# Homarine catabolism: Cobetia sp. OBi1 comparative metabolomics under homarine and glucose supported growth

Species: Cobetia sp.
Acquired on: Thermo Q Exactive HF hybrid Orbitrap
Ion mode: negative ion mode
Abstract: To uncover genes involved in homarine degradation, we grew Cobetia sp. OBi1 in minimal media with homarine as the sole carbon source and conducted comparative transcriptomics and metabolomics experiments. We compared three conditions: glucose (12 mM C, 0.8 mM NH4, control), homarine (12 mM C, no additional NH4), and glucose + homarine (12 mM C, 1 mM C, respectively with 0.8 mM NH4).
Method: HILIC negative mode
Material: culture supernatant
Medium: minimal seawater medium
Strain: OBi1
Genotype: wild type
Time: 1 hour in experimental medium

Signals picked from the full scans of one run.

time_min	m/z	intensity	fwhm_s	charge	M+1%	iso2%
2.24	419.079	2.0e5	3	-	-	-
2.24	114.019	1.8e5	7	-	-	-
2.24	201.077	1.7e5	8	-	-	-
2.24	175.097	1.6e5	6	-	-	-
2.24	179.071	1.5e5	3	-	-	-
2.24	205.025	1.5e5	3	-	-	-
2.24	150.055	1.4e5	6	-	-	-
2.24	231.088	1.3e5	10	-	-	-
2.24	94.029	1.1e5	20	-	-	-
2.24	136.040	1.1e5	6	-	-	-
2.24	153.055	9.3e4	5	-	-	-
2.24	167.071	8.5e4	16	-	-	-
2.24	99.008	8.5e4	15	-	-	-
2.24	221.082	7.3e4	10	-	-	-
2.24	170.082	7.0e4	8	-	-	-
2.24	203.056	6.0e4	4	-	-	-
2.26	113.035	2.8e5	7	-	-	-
2.26	123.055	2.5e5	9	-	-	-
2.26	118.040	2.2e5	8	-	-	-
2.26	147.066	1.8e5	8	-	-	-
2.26	72.992	1.1e5	36	-	-	-
2.26	188.093	9.9e4	21	-	-	-
2.26	166.050	8.9e4	12	-	-	-
2.26	200.094	8.2e4	7	-	-	-
2.26	125.035	5.9e4	6	-	-	-
2.28	145.051	4.4e5	7	-	-	-
2.28	229.145	3.2e5	6	-	-	-
2.28	120.056	3.1e5	4	-	-	-
2.28	82.029	3.0e5	7	-	-	-
2.28	130.040	2.8e5	8	-	-	-
2.28	114.068	2.5e5	6	-	-	-
2.28	131.035	2.4e5	8	-	-	-
2.28	134.035	2.0e5	28	-	-	-
2.28	146.072	1.3e5	19	-	-	-
2.28	227.213	1.2e5	19	-	-	-
2.28	159.029	1.0e5	11	-	-	-
2.28	190.073	1.0e5	7	-	-	-
2.28	110.024	6.6e4	6	-	-	-
2.29	136.051	2.8e5	5	-	-	-
2.29	138.067	1.8e5	14	-	-	-
